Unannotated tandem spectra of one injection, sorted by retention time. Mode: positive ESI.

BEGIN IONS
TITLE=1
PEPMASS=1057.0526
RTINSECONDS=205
136.075 92
263.139 45
373.996 34
467.792 32
536.647 32
626.791 36
650.110 44
654.645 48
765.907 32
786.708 33
812.921 41
813.108 37
845.798 46
854.666 44
908.929 37
933.613 39
935.402 40
942.739 35
943.990 100
944.127 39
945.002 75
1027.499 42
END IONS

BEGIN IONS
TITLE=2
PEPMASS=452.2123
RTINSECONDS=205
95.052 44
95.083 44
98.854 51
110.096 44
114.039 39
115.040 62
123.115 35
134.060 31
166.158 85
174.080 31
202.108 36
206.141 38
210.141 29
268.908 37
293.688 49
298.200 100
299.061 41
299.201 51
344.032 37
351.071 44
356.887 40
377.325 37
END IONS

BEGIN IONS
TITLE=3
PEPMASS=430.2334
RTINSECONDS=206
50.897 5
66.987 5
99.045 65
100.047 8
102.091 34
104.909 5
115.038 78
123.117 35
127.123 5
128.105 6
133.108 5
137.003 5
159.065 86
160.071 6
174.082 5
176.095 7
180.990 5
216.123 100
217.126 16
242.140 7
265.904 5
411.291 5
END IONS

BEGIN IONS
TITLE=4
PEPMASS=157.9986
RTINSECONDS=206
134.944 40
141.061 34
143.075 100
154.065 28
END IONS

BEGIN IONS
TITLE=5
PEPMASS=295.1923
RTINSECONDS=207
99.040 31
115.044 41
123.115 100
127.052 37
144.069 48
145.058 34
152.036 38
156.934 38
160.137 32
177.049 52
183.107 39
185.116 26
195.099 57
199.061 41
202.109 37
208.985 38
226.120 43
228.142 29
238.168 46
245.148 48
264.060 35
271.168 41
END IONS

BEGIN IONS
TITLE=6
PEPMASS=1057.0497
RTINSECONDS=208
96.083 20
136.077 25
140.072 35
465.306 19
467.335 16
530.747 17
606.722 17
610.872 22
614.715 21
622.566 19
651.719 17
675.726 19
711.271 22
729.831 19
730.665 17
788.600 18
925.801 16
943.697 21
943.998 100
944.859 17
944.997 26
946.002 47
END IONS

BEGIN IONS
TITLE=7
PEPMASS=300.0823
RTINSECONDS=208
82.944 18
119.865 16
126.013 23
145.053 17
152.051 17
157.044 17
164.001 17
165.074 21
166.953 18
171.192 22
185.115 21
192.078 26
210.123 17
218.102 18
227.049 100
228.053 37
229.046 44
242.055 18
257.072 20
268.057 18
282.078 24
298.208 19
END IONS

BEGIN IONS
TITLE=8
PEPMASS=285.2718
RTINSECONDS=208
97.091 38
107.083 51
113.057 46
117.072 48
121.110 41
123.116 62
127.047 60
131.085 46
143.086 41
154.082 46
158.106 43
170.092 100
173.133 41
176.031 37
184.115 31
185.121 47
186.124 51
196.115 43
202.111 50
211.147 69
234.953 41
283.102 40
END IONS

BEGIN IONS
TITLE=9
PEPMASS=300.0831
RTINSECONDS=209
155.000 10
165.071 10
166.070 10
183.824 10
185.108 10
192.079 13
194.085 10
203.075 10
214.039 17
219.092 13
220.100 11
227.048 100
228.049 31
229.050 20
241.051 25
243.042 14
251.035 10
262.984 11
266.056 10
268.050 12
271.063 11
282.076 14
END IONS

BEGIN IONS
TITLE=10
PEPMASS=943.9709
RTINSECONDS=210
134.995 27
230.777 37
335.229 25
345.185 28
357.172 30
360.176 30
441.273 38
500.902 36
566.718 29
589.095 23
656.744 38
669.702 30
701.796 28
716.754 30
738.682 31
748.070 33
757.118 23
776.135 31
842.905 21
847.911 31
903.015 29
943.976 100
END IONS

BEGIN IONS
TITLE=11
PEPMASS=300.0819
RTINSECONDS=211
96.109 18
140.138 19
141.139 21
148.048 18
165.067 18
165.104 17
166.003 22
170.945 18
185.114 27
192.076 26
193.082 18
202.108 18
216.079 18
227.048 100
228.049 28
229.047 37
232.084 19
238.040 17
241.052 25
257.077 17
267.054 20
269.085 25
END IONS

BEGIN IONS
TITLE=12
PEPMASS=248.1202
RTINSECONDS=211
102.945 14
109.043 14
109.059 10
135.041 13
137.087 13
147.054 18
148.116 15
155.968 10
158.996 14
159.042 100
159.126 4
160.041 29
160.868 4
170.966 13
213.946 13
END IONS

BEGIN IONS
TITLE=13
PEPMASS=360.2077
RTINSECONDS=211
78.039 24
91.072 26
94.065 24
94.083 21
102.054 22
103.053 43
106.957 22
110.094 18
116.870 18
121.063 48
123.072 27
123.101 23
126.055 20
138.092 100
156.104 34
156.137 25
168.133 19
187.071 18
194.158 34
212.162 24
230.109 26
304.144 18
END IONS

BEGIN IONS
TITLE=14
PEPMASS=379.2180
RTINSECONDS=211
102.089 20
112.110 100
120.055 19
123.123 19
124.043 21
125.012 21
130.064 19
143.096 34
156.105 25
159.058 40
160.102 19
170.963 38
202.104 19
203.125 19
216.021 32
216.123 30
245.145 21
271.062 83
283.063 80
324.220 19
339.114 49
351.124 22
END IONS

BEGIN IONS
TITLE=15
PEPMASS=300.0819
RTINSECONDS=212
147.066 9
165.067 13
179.038 9
180.046 12
181.014 9
191.067 20
192.081 29
193.073 8
196.109 8
199.029 9
206.082 10
226.035 15
227.049 100
228.051 19
229.046 40
241.052 20
243.053 20
255.067 15
257.056 10
269.088 28
282.076 18
283.081 10
END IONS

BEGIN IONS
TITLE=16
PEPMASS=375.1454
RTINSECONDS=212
107.046 21
115.996 22
123.044 100
137.084 19
145.043 21
146.062 43
156.095 30
164.075 20
166.083 20
170.964 22
171.070 20
181.049 19
201.170 26
202.111 22
214.024 42
228.136 18
229.024 18
235.033 19
258.168 23
263.889 19
288.080 24
329.150 31
END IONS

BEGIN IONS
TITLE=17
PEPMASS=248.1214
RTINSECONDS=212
116.930 37
118.063 45
135.097 33
136.072 59
136.105 7
149.008 32
159.044 100
161.053 41
173.114 51
198.901 27
212.931 27
END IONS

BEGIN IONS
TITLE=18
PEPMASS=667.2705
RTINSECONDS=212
149.062 100
174.088 53
177.091 35
181.050 84
189.112 39
224.134 44
227.124 37
241.064 47
245.731 38
245.899 44
291.128 48
337.170 36
338.183 37
369.180 48
403.965 50
417.787 37
499.384 55
506.187 45
508.494 56
617.249 37
619.962 40
638.178 44
END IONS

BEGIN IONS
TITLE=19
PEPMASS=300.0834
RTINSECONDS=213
116.107 9
123.118 10
152.021 17
152.046 9
163.011 9
165.073 18
167.914 11
178.067 10
192.080 20
194.904 9
203.071 17
210.094 12
226.045 14
227.048 100
227.136 9
228.058 14
229.049 16
239.087 9
241.047 17
242.054 10
256.049 10
282.078 13
END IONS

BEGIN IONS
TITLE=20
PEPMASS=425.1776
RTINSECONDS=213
95.085 33
100.075 30
123.939 24
126.128 100
127.133 44
127.888 33
143.098 35
168.963 39
180.137 31
184.139 40
196.073 31
208.850 28
216.120 29
241.070 31
254.097 17
280.136 31
289.948 9
297.689 38
350.247 12
354.945 34
416.246 16
423.207 30
END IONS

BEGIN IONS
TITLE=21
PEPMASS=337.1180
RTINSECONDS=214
97.065 46
98.094 38
112.993 50
114.037 99
115.046 37
123.116 39
128.064 38
132.079 33
145.053 39
152.090 35
160.045 100
174.051 45
176.092 44
201.254 36
203.108 48
218.020 38
228.136 40
259.090 37
279.114 38
286.185 35
291.122 36
324.134 39
END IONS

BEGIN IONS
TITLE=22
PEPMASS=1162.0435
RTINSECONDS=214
131.983 30
159.063 30
181.055 27
239.084 91
241.065 100
290.151 25
298.214 26
553.847 40
648.425 33
653.763 31
680.650 42
731.871 27
773.205 29
810.793 25
815.885 44
837.286 29
897.651 23
903.780 23
938.312 34
943.924 23
944.010 23
1006.816 23
END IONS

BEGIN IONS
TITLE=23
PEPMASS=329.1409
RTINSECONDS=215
103.058 14
105.031 11
108.010 16
115.055 14
118.063 33
119.071 14
123.044 100
123.116 15
124.045 14
127.036 14
127.094 13
136.073 12
143.089 19
146.059 12
160.972 17
162.128 14
163.110 15
166.083 16
196.112 20
202.125 12
215.088 15
289.179 13
END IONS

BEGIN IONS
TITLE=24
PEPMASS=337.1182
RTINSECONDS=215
106.062 60
113.112 31
114.038 55
115.018 28
123.023 31
128.051 53
130.908 36
134.056 29
143.091 30
146.054 29
160.043 100
161.050 29
174.061 51
175.089 47
190.032 32
202.109 45
240.810 35
244.055 29
263.104 34
279.121 32
330.092 28
334.089 31
END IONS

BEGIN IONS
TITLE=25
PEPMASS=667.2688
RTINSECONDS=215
76.920 43
94.077 52
131.076 47
133.048 48
174.093 97
175.093 75
181.055 100
182.055 49
183.058 41
188.107 41
192.098 51
209.086 39
214.106 40
253.070 45
321.195 54
360.003 50
369.184 53
397.216 60
399.203 40
426.160 49
502.770 50
506.206 51
END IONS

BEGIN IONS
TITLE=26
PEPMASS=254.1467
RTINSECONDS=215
52.082 19
119.952 17
128.948 19
138.964 25
141.075 18
142.015 24
146.054 22
148.014 22
152.056 25
153.064 19
153.944 16
163.077 22
165.070 18
166.077 58
174.987 26
178.078 18
179.082 65
180.097 22
180.923 18
181.102 100
186.019 19
234.943 26
END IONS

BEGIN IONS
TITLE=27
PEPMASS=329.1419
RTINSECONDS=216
101.095 10
105.941 10
118.067 10
121.106 12
123.021 11
123.043 100
127.117 11
131.050 11
133.080 14
140.145 11
145.060 14
146.057 13
162.077 12
162.945 12
164.935 10
165.084 11
186.926 10
199.128 12
217.125 14
222.870 10
282.915 14
296.214 11
END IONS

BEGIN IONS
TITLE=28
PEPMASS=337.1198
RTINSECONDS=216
106.064 77
114.037 100
115.023 45
123.113 43
128.049 36
130.066 39
134.058 42
145.079 43
160.043 85
163.082 40
207.968 37
208.048 37
214.100 50
226.105 38
240.971 45
259.071 38
260.100 40
262.094 48
305.208 37
316.062 37
324.217 39
328.102 39
END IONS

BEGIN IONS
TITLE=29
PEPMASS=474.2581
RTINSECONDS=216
102.953 32
109.102 47
116.107 100
132.986 32
158.078 38
171.062 51
173.135 43
177.007 31
202.122 46
220.118 41
260.152 32
261.148 38
262.152 36
280.943 48
284.987 33
286.151 48
304.948 36
352.885 41
353.054 32
374.015 33
378.741 43
472.266 42
END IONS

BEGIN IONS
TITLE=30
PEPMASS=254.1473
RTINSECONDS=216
47.949 28
72.098 21
112.073 26
118.065 20
133.082 16
141.068 41
152.061 16
152.078 22
153.065 18
156.954 17
165.069 60
166.074 100
176.057 23
178.079 36
178.105 23
179.087 59
181.101 92
182.103 24
194.096 17
199.935 17
211.137 18
223.000 16
END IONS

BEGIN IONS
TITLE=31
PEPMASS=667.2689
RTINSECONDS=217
143.070 56
156.939 42
159.066 46
167.940 37
174.093 69
188.107 37
224.105 43
277.139 43
307.159 46
339.172 37
368.202 55
385.710 37
393.205 43
395.191 41
397.195 79
398.209 100
398.797 49
480.223 38
506.199 68
507.225 40
552.330 48
635.255 41
END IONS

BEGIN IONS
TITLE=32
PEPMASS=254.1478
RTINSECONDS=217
56.917 9
65.964 7
73.964 7
75.022 7
102.044 7
116.060 7
130.985 6
131.914 7
132.083 7
141.069 10
145.857 7
152.056 10
165.070 100
166.077 84
171.101 7
178.077 39
179.086 40
180.088 13
181.102 39
182.104 9
193.105 7
222.135 12
END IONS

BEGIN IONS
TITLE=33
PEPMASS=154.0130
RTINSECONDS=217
98.981 42
98.998 100
99.995 19
100.999 52
119.043 39
120.055 45
134.949 45
135.034 40
154.015 49
END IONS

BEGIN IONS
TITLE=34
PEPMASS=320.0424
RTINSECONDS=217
47.056 20
83.020 20
123.118 20
124.068 20
133.117 17
143.091 23
145.047 42
150.101 19
156.011 19
167.072 17
168.961 100
168.983 22
168.991 25
169.967 18
170.963 75
171.967 18
198.920 18
202.101 18
212.011 17
256.041 41
258.024 19
259.096 19
END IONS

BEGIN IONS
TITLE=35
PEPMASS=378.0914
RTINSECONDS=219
107.049 94
108.051 17
116.050 10
125.014 11
127.083 9
135.880 12
136.096 10
137.070 11
146.071 9
163.089 24
168.964 94
169.908 10
169.971 13
170.962 100
190.898 10
199.972 10
202.108 18
207.996 9
214.022 27
215.021 13
216.020 22
301.212 9
END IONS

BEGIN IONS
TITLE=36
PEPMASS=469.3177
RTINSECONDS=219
46.923 20
102.091 100
109.082 23
121.112 24
123.120 22
124.951 27
130.064 32
134.953 22
141.108 22
168.140 54
172.011 19
179.137 27
208.010 28
286.164 55
302.194 26
305.859 20
314.048 15
357.127 21
359.240 26
362.984 19
395.358 26
469.321 23
END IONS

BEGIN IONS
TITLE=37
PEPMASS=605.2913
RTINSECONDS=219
112.113 11
154.142 11
165.022 10
194.885 10
195.064 100
196.068 10
253.110 25
267.939 10
272.037 9
287.000 11
310.204 10
314.863 10
390.175 9
394.226 11
401.728 10
415.199 10
423.326 10
424.481 9
428.851 10
485.265 10
523.286 10
569.630 11
END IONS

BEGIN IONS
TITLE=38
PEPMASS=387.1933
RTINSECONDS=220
98.098 41
109.069 62
112.105 43
112.123 52
120.059 45
122.072 80
123.072 41
127.009 43
132.053 42
136.059 47
145.049 42
148.086 42
150.096 43
152.173 54
154.107 42
190.055 41
254.135 40
255.116 40
265.180 48
286.051 47
384.163 65
385.167 100
END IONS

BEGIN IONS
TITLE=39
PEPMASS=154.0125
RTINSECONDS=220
91.042 75
99.002 100
100.997 45
125.003 51
126.013 47
151.044 15
154.015 81
END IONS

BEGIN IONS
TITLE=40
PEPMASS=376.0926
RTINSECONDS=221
102.096 26
103.096 30
107.049 55
108.051 28
123.109 29
132.899 35
137.081 27
142.941 34
164.088 27
168.087 29
168.964 100
169.963 29
170.962 71
172.193 26
178.054 36
202.103 49
213.847 27
296.971 37
311.141 33
323.031 62
325.031 28
334.722 38
END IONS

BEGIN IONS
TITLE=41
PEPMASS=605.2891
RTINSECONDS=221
122.030 26
152.036 30
153.140 27
154.139 22
195.066 100
196.067 26
227.956 28
238.896 25
253.109 29
254.011 28
274.017 33
296.139 27
326.083 25
339.084 28
365.918 34
374.022 24
393.220 23
393.248 24
408.853 30
418.963 22
452.667 29
538.289 32
END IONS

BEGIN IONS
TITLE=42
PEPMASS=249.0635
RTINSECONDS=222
77.074 10
78.105 7
92.980 9
97.012 7
121.088 6
123.061 5
125.035 100
125.988 8
126.034 20
126.051 8
130.046 7
134.000 7
140.952 8
143.046 16
149.096 7
151.019 18
152.021 7
190.058 9
200.053 7
201.063 6
229.138 6
233.032 9
END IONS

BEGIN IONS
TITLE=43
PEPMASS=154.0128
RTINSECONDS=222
45.984 11
71.091 13
73.895 15
90.040 18
91.039 19
98.998 100
99.969 3
100.997 30
102.018 6
109.886 15
119.049 10
124.971 15
126.007 13
126.998 14
128.014 20
134.947 14
137.056 11
145.012 9
154.015 21
END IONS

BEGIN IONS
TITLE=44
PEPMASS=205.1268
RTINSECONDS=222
71.956 32
98.015 56
101.947 47
107.052 41
114.094 36
120.013 49
132.079 32
137.005 26
138.962 35
144.008 46
147.020 47
151.037 46
153.016 50
161.032 38
162.016 100
162.037 33
162.983 36
171.956 21
174.984 35
176.057 33
184.975 44
200.056 32
END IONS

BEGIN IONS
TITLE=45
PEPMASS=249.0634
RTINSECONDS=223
61.995 5
87.944 4
97.007 5
97.044 4
98.038 4
107.021 4
124.030 6
125.035 100
126.038 8
127.043 4
138.913 4
139.021 6
141.060 5
143.042 15
145.055 4
151.020 30
152.026 4
153.032 6
155.087 4
159.991 6
181.020 5
190.030 5
END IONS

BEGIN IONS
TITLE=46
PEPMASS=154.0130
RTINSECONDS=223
90.032 38
94.883 31
95.947 47
99.000 100
100.933 32
100.995 26
123.043 32
128.005 58
154.015 66
END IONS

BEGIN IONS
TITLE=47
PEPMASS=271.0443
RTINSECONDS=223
95.982 27
136.968 26
142.072 30
145.048 36
165.073 35
167.025 29
168.962 87
169.102 28
170.961 100
171.101 45
171.990 30
172.118 30
173.109 34
185.128 31
198.129 28
202.105 34
203.185 41
208.019 40
211.765 27
224.060 28
224.146 36
226.018 30
END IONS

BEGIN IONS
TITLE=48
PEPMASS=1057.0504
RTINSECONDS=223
132.988 39
136.074 35
420.974 25
608.778 24
615.440 34
626.212 26
637.906 24
656.050 32
674.981 42
703.811 40
727.773 30
761.790 33
770.329 27
782.319 28
808.827 26
910.734 37
943.758 26
943.997 100
944.984 52
945.027 25
945.050 34
946.016 28
END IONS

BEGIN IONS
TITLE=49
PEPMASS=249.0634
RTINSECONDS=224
57.895 6
83.082 8
91.055 9
95.914 8
97.041 17
105.015 6
114.096 8
117.053 6
123.032 7
125.034 100
126.036 7
127.043 6
141.034 8
143.042 24
144.043 6
146.003 6
151.023 31
152.031 6
161.053 7
220.109 6
227.076 6
243.080 7
END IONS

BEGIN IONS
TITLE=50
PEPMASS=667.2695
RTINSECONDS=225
88.032 24
132.081 23
149.059 26
159.066 23
174.091 100
176.094 24
181.049 98
188.096 25
200.107 23
214.112 23
236.125 30
250.131 24
262.116 24
316.065 47
363.982 24
365.189 27
367.208 28
397.208 78
420.170 24
494.203 23
496.262 25
506.207 31
END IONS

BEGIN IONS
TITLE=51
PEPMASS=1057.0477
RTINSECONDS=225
136.072 26
268.764 23
301.198 22
437.921 24
525.250 30
545.926 29
643.044 22
665.880 26
672.821 22
677.979 22
685.905 33
716.808 24
717.341 27
767.945 22
788.885 27
864.287 35
903.158 24
943.844 27
944.000 100
944.971 26
945.999 42
1047.757 24
END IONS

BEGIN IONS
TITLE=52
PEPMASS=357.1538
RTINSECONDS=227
82.057 54
100.113 67
107.970 43
125.029 41
145.054 100
147.040 38
194.072 37
195.121 37
198.035 34
205.139 47
242.069 34
249.056 33
258.002 33
259.080 49
266.074 40
266.144 41
275.043 35
279.115 39
304.035 42
307.040 41
314.034 54
323.033 41
END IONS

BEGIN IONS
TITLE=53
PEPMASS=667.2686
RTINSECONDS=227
89.981 25
136.005 24
147.072 22
160.077 21
173.086 22
174.089 100
181.047 31
205.087 23
224.126 30
248.102 24
254.129 24
256.087 25
321.132 25
336.174 23
354.166 22
397.216 58
398.217 29
494.202 25
506.216 27
535.394 21
606.968 24
635.308 22
END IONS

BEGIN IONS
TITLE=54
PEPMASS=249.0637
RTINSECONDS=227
85.088 2
94.932 2
97.010 4
97.045 2
113.099 2
117.951 2
120.055 3
121.009 2
123.027 6
125.035 100
125.072 3
126.035 4
139.016 2
143.046 12
144.040 2
144.047 2
146.061 2
147.071 2
151.021 17
152.022 3
159.086 2
200.056 3
END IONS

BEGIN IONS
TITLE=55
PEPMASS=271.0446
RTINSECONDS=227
58.937 33
90.046 59
108.070 36
118.973 23
123.118 26
145.050 36
147.081 23
167.023 25
168.964 100
170.966 36
182.090 41
183.055 42
184.118 45
185.116 37
196.115 28
198.135 49
199.125 35
200.141 21
208.022 38
211.128 42
215.088 34
254.186 40
END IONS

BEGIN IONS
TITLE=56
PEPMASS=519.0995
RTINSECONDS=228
104.998 39
125.031 52
137.094 61
152.029 57
202.080 31
203.102 41
240.172 48
241.058 37
264.976 48
265.093 43
271.049 100
289.061 34
331.181 43
332.146 34
336.973 39
381.430 74
408.989 34
437.018 46
441.118 43
444.011 56
446.439 53
473.032 42
END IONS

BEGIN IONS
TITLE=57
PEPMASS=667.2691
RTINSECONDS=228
151.071 30
160.074 31
162.095 49
174.092 100
175.091 82
178.083 31
181.047 73
182.053 29
192.105 29
227.115 31
237.126 54
293.122 36
296.954 31
322.132 51
345.854 29
365.179 59
397.217 43
398.193 46
492.176 34
506.196 66
517.877 35
667.278 64
END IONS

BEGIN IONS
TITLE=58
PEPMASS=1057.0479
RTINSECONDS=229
107.968 33
136.072 35
140.966 27
161.015 25
164.029 35
363.948 32
407.485 29
441.013 26
494.976 30
515.140 31
624.718 25
688.889 30
706.025 32
725.954 30
757.347 29
802.804 38
812.391 33
837.850 25
839.717 41
943.991 100
945.014 30
1008.256 33
END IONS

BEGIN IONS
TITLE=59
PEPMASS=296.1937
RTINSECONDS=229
46.015 18
91.908 21
96.083 15
98.096 100
122.977 21
123.116 22
128.108 17
144.076 18
146.056 20
155.067 20
165.037 19
185.117 26
194.918 18
198.143 21
199.103 18
212.142 15
231.070 18
239.090 21
241.135 18
254.224 16
290.884 18
294.217 17
END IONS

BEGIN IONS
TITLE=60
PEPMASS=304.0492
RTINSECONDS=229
88.040 7
88.946 7
115.057 6
117.070 16
118.078 15
121.143 6
123.116 7
144.059 9
148.031 7
171.961 7
176.977 7
189.044 6
201.995 8
205.164 8
210.221 8
216.952 100
216.984 7
217.046 8
218.976 7
229.045 6
244.980 7
254.868 7
END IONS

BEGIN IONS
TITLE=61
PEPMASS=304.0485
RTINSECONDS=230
57.023 16
69.916 15
90.045 22
102.090 20
115.055 19
117.071 43
118.076 33
119.075 21
133.073 17
145.050 20
149.972 18
154.943 20
165.025 18
184.910 23
214.050 25
216.951 100
223.092 16
244.092 17
244.978 19
258.069 19
270.040 28
271.043 16
END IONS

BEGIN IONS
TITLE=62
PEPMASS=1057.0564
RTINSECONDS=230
136.071 57
138.079 38
203.060 28
251.108 25
325.271 25
464.370 25
499.677 24
535.430 27
535.941 27
545.020 28
565.396 37
650.942 24
657.244 30
659.061 29
674.500 33
715.582 37
820.490 23
836.106 22
848.629 24
859.011 23
932.444 27
943.987 100
END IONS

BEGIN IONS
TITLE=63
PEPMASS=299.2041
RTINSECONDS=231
82.049 30
101.949 31
110.992 29
155.154 27
167.072 26
169.095 30
183.106 33
184.110 100
185.118 33
186.116 26
197.129 28
198.126 92
199.134 25
210.130 51
212.144 47
223.097 44
224.098 28
225.148 27
240.184 25
254.053 27
254.184 42
254.213 27
END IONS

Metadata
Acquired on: maXis
Sample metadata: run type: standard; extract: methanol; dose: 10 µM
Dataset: NIH Pharmacologically Active Library
